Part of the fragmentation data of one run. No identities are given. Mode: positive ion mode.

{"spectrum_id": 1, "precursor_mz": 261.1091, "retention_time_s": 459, "mz": [140.984, 143.067, 164.901, 164.985, 165.130, 167.111, 183.100, 203.086, 209.153, 225.153, 244.113, 261.109], "ab": [0.006, 0.066, 0.034, 0.035, 0.047, 0.063, 0.062, 0.068, 0.054, 0.065, 0.048, 1.000]}

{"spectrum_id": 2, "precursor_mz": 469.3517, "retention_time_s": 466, "mz": [107.087, 121.062, 147.121, 157.083, 157.112, 163.114, 175.097, 175.141, 177.118, 187.111, 189.173, 231.210, 377.316, 407.327, 425.347, 437.337, 449.383, 451.359, 453.333, 454.336, 467.339, 469.351], "ab": [0.083, 0.079, 0.078, 0.185, 0.086, 0.089, 0.213, 0.084, 0.078, 0.089, 0.097, 0.110, 0.078, 0.109, 0.143, 0.084, 0.115, 0.186, 0.346, 0.101, 0.148, 1.000]}

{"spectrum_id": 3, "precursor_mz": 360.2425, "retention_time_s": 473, "mz": [105.052, 126.158, 133.088, 143.908, 163.104, 164.104, 219.259, 343.208], "ab": [0.176, 0.041, 0.047, 0.040, 1.000, 0.184, 0.051, 0.049]}

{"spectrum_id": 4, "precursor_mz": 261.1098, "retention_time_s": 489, "mz": [102.983, 123.083, 165.087, 169.080, 171.115, 186.065, 207.134, 209.150, 221.139, 227.171, 244.166, 261.113], "ab": [0.064, 0.171, 0.110, 0.127, 0.132, 0.139, 0.083, 0.100, 0.015, 0.127, 0.108, 1.000]}

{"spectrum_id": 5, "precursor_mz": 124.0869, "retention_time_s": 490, "mz": [123.089, 123.115, 123.963, 124.038, 124.057, 124.086, 124.119], "ab": [0.199, 0.071, 0.054, 0.240, 0.067, 1.000, 0.042]}

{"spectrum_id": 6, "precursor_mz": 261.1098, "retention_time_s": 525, "mz": [105.067, 118.887, 124.083, 127.077, 149.104, 173.162, 184.088, 207.143, 209.150, 210.959, 215.067, 226.988, 227.160, 239.076, 261.112], "ab": [0.108, 0.077, 0.077, 0.034, 0.020, 0.096, 0.084, 0.084, 0.099, 0.057, 0.057, 0.054, 0.091, 0.040, 1.000]}

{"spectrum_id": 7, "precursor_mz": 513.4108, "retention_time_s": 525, "mz": [89.059, 117.091, 129.066, 141.131, 176.070, 193.118, 204.186, 211.153, 283.182, 316.284, 320.312, 321.103, 428.395, 460.379, 471.380, 475.398, 481.378, 495.387, 510.277, 511.401, 511.486, 513.412], "ab": [0.048, 0.050, 0.051, 0.061, 0.053, 0.047, 0.047, 0.053, 0.052, 0.048, 0.052, 0.056, 0.047, 0.048, 0.117, 0.057, 0.049, 0.049, 0.057, 0.096, 0.050, 1.000]}

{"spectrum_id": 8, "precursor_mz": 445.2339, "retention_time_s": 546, "mz": [101.073, 115.975, 132.104, 140.091, 141.164, 165.107, 173.068, 196.113, 213.003, 226.950, 233.078, 234.093, 245.251, 309.278, 329.161, 331.270, 333.107, 389.165, 407.322, 426.349, 443.336, 445.236], "ab": [0.104, 0.124, 0.163, 0.120, 0.111, 0.107, 0.131, 0.107, 0.104, 0.115, 0.128, 0.104, 0.105, 0.111, 0.107, 0.124, 0.122, 0.192, 0.129, 0.107, 0.593, 1.000]}

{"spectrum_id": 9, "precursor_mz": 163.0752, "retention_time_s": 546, "mz": [105.034, 106.043, 114.956, 116.968, 122.072, 122.092, 131.136, 135.095, 135.967, 148.084, 163.073], "ab": [0.444, 0.237, 0.176, 0.169, 0.180, 0.119, 0.020, 0.237, 0.149, 0.193, 1.000]}

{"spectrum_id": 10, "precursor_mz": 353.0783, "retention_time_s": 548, "mz": [148.077, 154.126, 161.094, 173.154, 207.815, 212.150, 214.805, 216.931, 226.961, 262.053, 333.199, 333.371, 334.301, 335.268, 350.197, 351.122, 351.174, 351.214, 351.270, 351.363], "ab": [0.149, 0.175, 0.149, 0.127, 0.206, 0.127, 0.057, 0.117, 0.133, 0.133, 0.187, 0.159, 0.159, 0.098, 0.105, 0.143, 0.117, 1.000, 0.127, 0.149]}

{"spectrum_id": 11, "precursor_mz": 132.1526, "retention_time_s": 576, "mz": [77.901, 86.069, 103.093, 116.023, 123.943, 132.153], "ab": [0.178, 0.144, 0.171, 0.208, 0.128, 1.000]}

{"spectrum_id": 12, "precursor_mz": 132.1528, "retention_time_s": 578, "mz": [80.088, 91.014, 101.050, 107.026, 132.153], "ab": [0.111, 0.155, 0.169, 0.068, 1.000]}

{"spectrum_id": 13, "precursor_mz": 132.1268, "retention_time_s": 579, "mz": [86.111, 114.120, 115.102, 132.128], "ab": [0.927, 0.183, 0.168, 1.000]}

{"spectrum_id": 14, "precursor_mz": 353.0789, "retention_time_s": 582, "mz": [90.972, 101.060, 103.035, 103.074, 103.088, 152.108, 183.951, 193.047, 195.118, 216.920, 230.072, 292.199, 293.212, 311.176, 313.188, 313.255, 333.213, 336.308, 351.119, 351.155, 351.214, 353.081], "ab": [0.219, 0.268, 0.183, 0.232, 0.228, 0.276, 0.187, 0.203, 0.211, 0.260, 0.215, 0.183, 0.203, 0.228, 0.264, 0.211, 0.187, 0.211, 0.219, 0.244, 1.000, 0.728]}

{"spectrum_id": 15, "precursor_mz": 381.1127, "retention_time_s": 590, "mz": [111.116, 130.891, 137.954, 149.058, 151.089, 158.964, 176.073, 193.118, 194.023, 205.105, 209.119, 240.854, 248.064, 249.142, 256.965, 269.181, 279.180, 361.168, 365.202, 367.256, 379.153, 379.400], "ab": [0.878, 0.541, 0.919, 0.554, 0.622, 0.568, 0.622, 0.608, 0.541, 0.878, 0.717, 0.703, 1.000, 0.757, 0.649, 0.527, 0.595, 0.784, 0.649, 0.662, 0.554, 0.649]}

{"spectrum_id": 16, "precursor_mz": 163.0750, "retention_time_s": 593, "mz": [97.974, 105.035, 107.059, 121.851, 122.092, 130.166, 146.071, 148.091, 163.078], "ab": [0.064, 1.000, 0.306, 0.272, 0.260, 0.162, 0.318, 0.145, 0.572]}

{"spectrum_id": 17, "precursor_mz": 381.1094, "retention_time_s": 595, "mz": [133.081, 162.125, 169.051, 174.940, 176.065, 185.835, 194.045, 199.092, 199.990, 204.065, 226.960, 246.120, 297.163, 303.304, 334.225, 337.169, 345.242, 345.309, 363.307, 379.156, 379.183, 379.237], "ab": [0.587, 0.625, 0.912, 0.888, 0.675, 0.600, 0.688, 0.637, 0.663, 0.650, 0.812, 0.688, 0.637, 0.587, 0.875, 0.700, 0.663, 0.612, 1.000, 0.800, 0.800, 0.737]}

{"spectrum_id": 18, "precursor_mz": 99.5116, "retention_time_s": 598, "mz": [79.995, 87.004, 88.004, 89.002, 91.090, 94.942, 96.009, 97.009, 97.983, 98.006], "ab": [0.264, 0.532, 0.454, 0.301, 0.078, 0.152, 0.245, 0.703, 0.082, 1.000]}

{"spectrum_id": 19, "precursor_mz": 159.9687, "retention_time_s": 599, "mz": [74.935, 74.953, 84.955, 90.948, 97.967, 112.953, 113.961, 113.979, 114.936, 115.963, 116.996, 118.942, 120.955, 125.961, 130.967, 131.973, 133.973, 135.967, 141.959, 142.971, 143.998, 159.968], "ab": [0.079, 0.083, 0.083, 0.093, 0.336, 0.141, 0.309, 0.087, 0.095, 0.128, 0.112, 0.095, 0.090, 0.083, 0.081, 0.358, 0.134, 0.083, 0.580, 0.093, 0.249, 1.000]}

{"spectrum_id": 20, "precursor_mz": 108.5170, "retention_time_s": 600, "mz": [77.999, 85.005, 86.002, 87.003, 87.025, 87.096, 96.010, 98.015, 99.009, 99.041, 99.096, 99.959, 105.012], "ab": [0.126, 0.047, 0.116, 1.000, 0.073, 0.047, 0.268, 0.450, 0.114, 0.063, 0.047, 0.059, 0.065]}

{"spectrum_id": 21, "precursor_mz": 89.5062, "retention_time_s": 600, "mz": [77.995, 79.016, 81.936, 86.007, 87.003, 88.000], "ab": [0.068, 0.197, 0.061, 0.068, 1.000, 0.061]}

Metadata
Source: Homo sapiens
MS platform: maXis
Preparation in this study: Swabs of body sites and surfboard extracted; C18 reversed-phase LC-MS in positive mode on a maXis QTOF.
Material: surfboard surface swab
Method: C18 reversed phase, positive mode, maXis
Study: Surferbiome Ireland
Keywords: surfer, american gut
MassIVE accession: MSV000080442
